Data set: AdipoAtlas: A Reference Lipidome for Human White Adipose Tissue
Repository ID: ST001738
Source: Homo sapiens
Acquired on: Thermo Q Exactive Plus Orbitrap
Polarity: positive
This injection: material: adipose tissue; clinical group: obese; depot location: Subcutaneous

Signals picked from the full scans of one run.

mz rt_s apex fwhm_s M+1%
158.027 1656 1.5e7 4 -
121.966 1656 2.0e7 3 -
123.965 1657 9.2e6 3 -
186.044 1657 1.1e7 9 -
125.986 1658 1.9e7 6 -
103.956 1659 5.8e7 9 2
167.013 1660 7.9e6 12 -
144.982 1660 3.9e8 3 -
164.013 1660 3.2e7 14 6
146.980 1661 1.8e8 2 -
105.954 1661 2.6e7 6 2
144.982 1662 4.0e8 5 -
100.076 1663 6.6e6 31 -
146.980 1664 1.8e8 4 5
121.966 1664 2.8e7 5 3
145.985 1664 1.9e7 6 3
105.954 1665 2.5e7 8 2
146.980 1666 1.6e8 6 5
121.966 1666 2.5e7 4 -
144.982 1666 3.4e8 6 -
214.090 1666 1.6e8 66 -
158.027 1666 1.0e7 5 -
147.984 1666 7.5e6 2 3
103.956 1667 5.7e7 7 -
103.956 1669 4.2e7 2 -
103.956 1671 4.2e7 6 -
121.966 1671 2.1e7 4 -
158.027 1671 1.0e7 11 -
144.982 1672 2.6e8 5 -
103.956 1674 2.8e7 3 -
121.966 1676 1.4e7 4 -
144.982 1676 2.0e8 8 -
103.956 1677 2.6e7 3 -
146.980 1680 7.7e7 4 -
103.956 1680 2.3e7 4 -
103.956 1683 1.9e7 6 2
121.966 1683 1.1e7 4 -
146.980 1683 6.2e7 8 -
158.027 1684 7.9e6 8 -
121.966 1685 8.4e6 3 -
144.982 1685 1.3e8 7 -
103.956 1688 1.5e7 8 -
121.966 1688 7.7e6 3 -
103.956 1689 1.3e7 2 -
144.982 1690 9.8e7 7 -
146.980 1690 4.5e7 7 0
158.027 1691 7.7e6 7 -
144.982 1697 7.5e7 8 -
103.956 1699 7.6e6 3 -
103.956 1702 7.2e6 3 -
144.982 1705 5.8e7 10 -
158.027 1709 7.5e6 5 6
103.956 1712 6.1e6 3 -
144.982 1713 4.4e7 4 -
146.980 1715 1.9e7 4 -
144.982 1720 3.7e7 8 4
144.982 1727 3.3e7 2 -
144.982 1728 3.3e7 7 -
158.027 1728 7.7e6 19 6
146.980 1729 1.5e7 2 5
100.076 1732 6.0e6 8 9
146.980 1735 1.2e7 3 -
144.982 1738 2.7e7 4 -
144.982 1741 2.5e7 6 -
146.980 1742 1.1e7 15 -
144.982 1748 2.3e7 8 -
144.982 1756 2.2e7 5 4
144.982 1760 2.1e7 6 -
144.982 1764 2.0e7 6 -
158.027 1765 7.2e6 9 -
144.982 1769 1.9e7 10 -
146.980 1773 8.4e6 3 -
146.980 1774 7.6e6 3 -
146.980 1779 7.9e6 9 -
144.982 1781 1.7e7 3 -
158.027 1788 6.3e6 4 -
146.980 1789 6.6e6 2 -
144.982 1791 1.6e7 9 -
158.027 1792 6.7e6 4 -
158.027 1794 6.4e6 2 8
146.980 1796 7.2e6 3 -
144.982 1799 1.5e7 9 5
158.027 1802 7.0e6 3 6
146.980 1803 6.2e6 4 -
158.027 1804 7.2e6 5 -
144.982 1806 1.4e7 3 5
144.982 1811 1.5e7 18 -
158.027 1814 7.1e6 5 6
158.027 1816 6.9e6 2 -
146.980 1818 6.5e6 6 -
158.027 1820 7.3e6 12 7
146.980 1822 6.2e6 6 5
144.982 1827 1.3e7 3 5
146.980 1831 5.9e6 3 -
144.982 1835 1.3e7 3 -
158.027 1835 6.5e6 5 -
144.982 1837 1.3e7 4 -
158.027 1838 6.6e6 4 -
144.982 1841 1.3e7 7 -
146.980 1841 6.3e6 7 5
158.027 1846 6.3e6 3 -
144.982 1847 1.3e7 5 -
158.027 1854 7.8e6 6 7
100.076 1856 6.0e6 3 -
158.027 1862 6.6e6 2 7
158.027 1864 6.4e6 2 -
158.027 1868 6.5e6 5 -
144.982 1872 1.2e7 6 -
158.027 1875 6.5e6 3 -
100.076 1877 5.9e6 5 -
144.982 1877 1.2e7 4 -
158.027 1881 6.5e6 6 -
144.982 1884 1.2e7 10 -
100.076 1884 6.4e6 3 8
158.027 1888 7.3e6 8 -
144.982 1890 1.1e7 3 -
158.027 1893 7.5e6 4 -
158.027 1896 7.3e6 3 7
158.027 1903 7.1e6 9 -
144.982 1907 1.1e7 3 -
144.982 1911 1.2e7 3 -
214.090 1913 1.1e8 133 -
158.027 1913 7.6e6 6 7
144.982 1915 1.1e7 7 -
158.027 1918 7.2e6 8 -
144.982 1923 1.1e7 4 -
144.982 1925 1.1e7 4 -
158.027 1927 7.2e6 5 6
144.982 1931 1.1e7 5 -
158.027 1931 7.1e6 6 6
144.982 1932 1.1e7 4 -
144.982 1937 1.1e7 12 -
158.027 1937 6.8e6 6 6
158.027 1945 7.5e6 5 6
100.076 1946 6.8e6 4 9
158.027 1948 7.2e6 8 -
100.076 1957 6.2e6 8 -
144.982 1958 1.1e7 15 -
100.076 1963 5.9e6 5 -
158.027 1965 7.3e6 4 -
144.982 1972 1.1e7 9 -
144.982 1974 1.0e7 9 -
158.027 1989 7.8e6 8 -
144.982 1993 1.0e7 9 -
158.027 1994 7.1e6 6 -
158.027 2001 6.6e6 7 -
144.982 2003 1.0e7 9 -
144.982 2009 1.1e7 6 -
100.076 2010 5.8e6 9 -
144.982 2012 1.1e7 3 -
144.982 2017 1.0e7 5 -
144.982 2021 9.6e6 2 -
158.027 2024 7.1e6 5 -
158.027 2025 6.6e6 3 -
100.076 2026 6.7e6 6 -
158.027 2029 7.0e6 5 -
144.982 2032 1.0e7 9 -
158.027 2032 6.6e6 5 -
